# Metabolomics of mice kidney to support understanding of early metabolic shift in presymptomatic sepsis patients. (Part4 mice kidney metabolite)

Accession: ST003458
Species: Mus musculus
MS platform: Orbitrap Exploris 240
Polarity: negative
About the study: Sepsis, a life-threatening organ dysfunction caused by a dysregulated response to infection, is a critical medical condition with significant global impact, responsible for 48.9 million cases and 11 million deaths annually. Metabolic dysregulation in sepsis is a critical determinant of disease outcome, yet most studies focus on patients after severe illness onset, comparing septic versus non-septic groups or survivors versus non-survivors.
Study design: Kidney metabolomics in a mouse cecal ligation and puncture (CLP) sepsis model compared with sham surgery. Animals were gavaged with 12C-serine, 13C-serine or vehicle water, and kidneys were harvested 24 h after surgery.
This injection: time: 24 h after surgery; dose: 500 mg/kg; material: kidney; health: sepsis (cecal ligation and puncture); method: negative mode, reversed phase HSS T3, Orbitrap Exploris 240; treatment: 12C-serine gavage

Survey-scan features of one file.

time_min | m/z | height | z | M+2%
4.42 | 157.931 | 8.8e4 | - | -
4.42 | 453.034 | 8.4e4 | - | -
4.42 | 437.922 | 7.6e4 | - | -
4.42 | 288.120 | 7.5e4 | - | -
4.42 | 280.999 | 7.5e4 | - | -
4.42 | 175.942 | 7.0e4 | - | -
4.42 | 299.919 | 6.7e4 | - | -
4.42 | 262.989 | 6.3e4 | - | -
4.42 | 163.040 | 6.1e4 | - | -
4.42 | 425.922 | 5.9e4 | - | -
4.42 | 248.054 | 5.8e4 | - | -
4.43 | 336.168 | 3.0e5 | 1 | -
4.43 | 302.136 | 2.7e5 | - | -
4.43 | 343.994 | 9.4e4 | - | -
4.43 | 331.162 | 8.4e4 | - | -
4.44 | 386.113 | 6.7e4 | - | -
4.44 | 314.960 | 6.1e4 | - | -
4.44 | 349.868 | 6.1e4 | - | -
4.45 | 231.099 | 2.5e5 | 1 | -
4.45 | 213.088 | 1.4e5 | - | -
4.45 | 349.987 | 9.6e4 | - | -
4.45 | 339.959 | 6.9e4 | - | -
4.45 | 329.930 | 6.4e4 | - | -
4.46 | 343.946 | 1.4e5 | - | -
4.46 | 364.003 | 1.4e5 | 1 | -
4.46 | 353.974 | 1.2e5 | - | -
4.46 | 343.210 | 9.6e4 | - | -
4.46 | 345.943 | 9.5e4 | - | -
4.46 | 306.008 | 6.0e4 | - | -
4.47 | 227.894 | 3.4e5 | - | -
4.47 | 267.146 | 2.4e5 | 1 | -
4.47 | 308.162 | 1.9e5 | - | -
4.47 | 199.899 | 8.1e4 | - | -
4.47 | 318.131 | 6.8e4 | - | -
4.47 | 223.902 | 6.6e4 | - | -
4.47 | 303.913 | 5.9e4 | - | -
4.48 | 132.868 | 2.2e5 | - | -
4.48 | 197.902 | 2.1e5 | - | -
4.48 | 134.865 | 1.8e5 | - | -
4.48 | 155.874 | 1.3e5 | - | -
4.48 | 180.900 | 1.2e5 | - | -
4.48 | 126.881 | 1.2e5 | - | -
4.48 | 136.910 | 1.2e5 | - | -
4.48 | 123.902 | 9.6e4 | - | -
4.48 | 170.871 | 9.5e4 | - | -
4.48 | 352.100 | 9.0e4 | - | -
4.48 | 157.872 | 8.6e4 | - | -
4.48 | 511.793 | 7.7e4 | 1 | -
4.48 | 136.863 | 7.6e4 | - | -
4.48 | 128.878 | 7.2e4 | - | -
4.48 | 238.875 | 7.1e4 | - | -
4.48 | 172.868 | 6.8e4 | - | -
4.48 | 465.787 | 6.6e4 | - | -
4.48 | 187.861 | 6.6e4 | - | -
4.48 | 148.879 | 6.2e4 | - | -
4.50 | 207.837 | 2.5e5 | - | -
4.50 | 205.840 | 2.1e5 | - | -
4.50 | 263.023 | 9.1e4 | - | -
4.50 | 161.850 | 8.5e4 | - | -
4.50 | 258.182 | 7.9e4 | - | -
4.50 | 209.834 | 6.9e4 | - | -
4.50 | 170.833 | 6.2e4 | - | -
4.51 | 185.963 | 4.1e5 | - | -
4.51 | 100.934 | 4.0e5 | - | -
4.51 | 250.911 | 1.8e5 | - | -
4.51 | 305.921 | 1.5e5 | - | -
4.51 | 231.899 | 1.2e5 | - | -
4.51 | 163.847 | 1.1e5 | - | -
4.51 | 144.923 | 1.1e5 | - | -
4.51 | 197.808 | 1.0e5 | - | -
4.51 | 195.811 | 9.9e4 | - | -
4.51 | 252.908 | 5.8e4 | - | -
4.51 | 307.918 | 5.8e4 | - | -
4.52 | 193.944 | 2.3e5 | - | -
4.52 | 277.086 | 2.1e5 | - | -
4.52 | 203.973 | 1.7e5 | - | -
4.52 | 215.073 | 1.6e5 | - | -
4.52 | 259.999 | 1.6e5 | - | -
4.52 | 219.009 | 1.3e5 | - | -
4.52 | 260.940 | 1.1e5 | - | -
4.52 | 315.950 | 1.1e5 | - | -
4.52 | 287.916 | 8.6e4 | - | -
4.52 | 192.936 | 7.8e4 | - | -
4.52 | 260.125 | 7.8e4 | - | -
4.52 | 235.938 | 7.4e4 | - | -
4.52 | 195.941 | 7.0e4 | - | -
4.52 | 245.967 | 6.5e4 | - | -
4.52 | 202.965 | 6.5e4 | - | -
4.52 | 264.953 | 6.2e4 | - | -
4.53 | 468.016 | 9.3e4 | - | -
4.53 | 469.023 | 8.8e4 | - | -
4.54 | 387.225 | 7.4e4 | - | -
4.54 | 244.130 | 7.0e4 | - | -
4.55 | 574.309 | 1.6e5 | - | -
4.55 | 276.899 | 8.1e4 | - | -
4.55 | 279.954 | 7.9e4 | - | -
4.55 | 344.031 | 7.5e4 | - | -
4.57 | 296.956 | 2.5e5 | - | -
4.57 | 313.959 | 2.3e5 | 1 | -
4.57 | 108.020 | 2.2e5 | - | -
4.57 | 402.984 | 1.4e5 | - | -
4.57 | 152.023 | 1.3e5 | - | -
4.57 | 250.951 | 1.1e5 | - | -
4.57 | 303.930 | 9.8e4 | - | -
4.57 | 286.928 | 9.8e4 | - | -
4.57 | 337.960 | 9.0e4 | - | -
4.57 | 325.041 | 7.8e4 | - | -
4.57 | 341.954 | 7.3e4 | - | -
4.57 | 150.018 | 6.3e4 | - | -
4.57 | 288.120 | 6.1e4 | - | -
4.58 | 248.925 | 1.6e5 | - | -
4.58 | 250.922 | 1.0e5 | - | -
4.59 | 295.094 | 3.6e5 | - | -
4.59 | 308.125 | 2.6e5 | - | -
4.59 | 403.068 | 8.1e4 | - | -
4.60 | 356.000 | 2.3e5 | - | -
4.60 | 187.109 | 1.5e5 | - | -
4.60 | 357.997 | 1.4e5 | - | -
4.60 | 366.029 | 1.2e5 | - | -
4.60 | 376.057 | 1.1e5 | - | -
4.60 | 331.060 | 5.7e4 | - | -
4.61 | 475.205 | 4.1e5 | - | -
4.61 | 115.040 | 3.5e5 | - | -
4.61 | 407.052 | 2.8e5 | 1 | -
4.61 | 200.056 | 2.2e5 | - | -
4.61 | 405.901 | 2.1e5 | 1 | 30
4.61 | 403.904 | 2.0e5 | - | -
4.61 | 359.031 | 1.6e5 | - | -
4.61 | 342.987 | 1.6e5 | - | -
4.61 | 576.021 | 1.3e5 | - | -
4.61 | 302.045 | 1.2e5 | - | -
4.61 | 371.921 | 1.1e5 | - | -
4.61 | 383.990 | 1.0e5 | - | -
4.61 | 111.020 | 9.1e4 | - | -
4.61 | 390.933 | 9.0e4 | - | -
4.61 | 466.206 | 8.1e4 | - | -
4.61 | 385.990 | 6.5e4 | - | -
4.61 | 365.932 | 5.9e4 | - | -
4.61 | 129.019 | 5.9e4 | - | -
4.61 | 331.036 | 5.9e4 | - | -
4.62 | 158.925 | 4.4e5 | - | -
4.62 | 463.151 | 1.4e5 | - | -
4.63 | 103.040 | 3.3e5 | - | -
4.63 | 364.003 | 1.2e5 | - | -
4.63 | 343.946 | 1.1e5 | - | -
4.63 | 405.163 | 1.0e5 | - | -
4.63 | 353.975 | 9.8e4 | - | -
4.63 | 345.943 | 8.3e4 | - | -
4.63 | 79.957 | 7.6e4 | - | -
4.63 | 275.089 | 6.8e4 | - | -
4.63 | 102.934 | 6.5e4 | - | -
4.63 | 160.921 | 6.0e4 | - | -
4.64 | 329.219 | 1.5e5 | - | -
4.65 | 276.102 | 2.3e5 | - | -
4.65 | 344.031 | 1.2e5 | - | -
4.65 | 334.003 | 8.6e4 | - | -
4.65 | 345.039 | 7.6e4 | - | -
4.67 | 259.094 | 2.9e5 | - | -
4.67 | 336.168 | 2.1e5 | 1 | -
4.67 | 286.888 | 1.9e5 | - | -
4.67 | 371.082 | 1.3e5 | - | -
4.67 | 250.911 | 1.1e5 | - | -
4.67 | 369.979 | 9.7e4 | - | -
4.67 | 435.985 | 9.4e4 | - | -
4.67 | 260.940 | 8.8e4 | - | -
4.67 | 257.089 | 6.0e4 | - | -
4.68 | 383.011 | 3.3e5 | - | -
4.68 | 403.068 | 2.7e5 | - | -
4.68 | 393.040 | 2.6e5 | - | -
4.68 | 385.008 | 2.0e5 | - | -
4.68 | 358.071 | 1.4e5 | - | -
4.68 | 288.885 | 1.3e5 | - | -
4.68 | 360.071 | 8.0e4 | - | -
4.68 | 296.917 | 7.4e4 | - | -
4.68 | 159.030 | 6.6e4 | - | -
4.69 | 231.099 | 1.7e5 | - | -
4.69 | 187.072 | 1.2e5 | - | -
4.70 | 319.987 | 1.1e5 | - | -
4.70 | 157.872 | 1.0e5 | - | -
4.70 | 332.146 | 9.1e4 | - | -
4.70 | 245.060 | 7.5e4 | - | -
4.70 | 263.071 | 6.5e4 | - | -
4.70 | 330.016 | 6.2e4 | - | -
4.71 | 155.874 | 1.8e5 | - | -
4.71 | 221.842 | 1.4e5 | - | -
4.71 | 237.934 | 1.3e5 | - | -
4.71 | 247.962 | 8.4e4 | - | -
4.71 | 229.902 | 7.5e4 | - | -
4.72 | 137.899 | 4.0e5 | - | -
4.72 | 207.837 | 3.9e5 | - | -
4.72 | 205.840 | 3.8e5 | - | -
4.72 | 197.902 | 2.7e5 | - | -
4.72 | 229.874 | 2.2e5 | - | -
4.72 | 163.847 | 1.6e5 | - | -
4.72 | 161.850 | 1.5e5 | - | -
4.72 | 209.834 | 1.2e5 | - | -
4.72 | 129.867 | 1.1e5 | - | -
4.72 | 170.833 | 9.9e4 | - | -
4.72 | 187.873 | 9.3e4 | - | -
4.72 | 85.947 | 9.0e4 | - | -
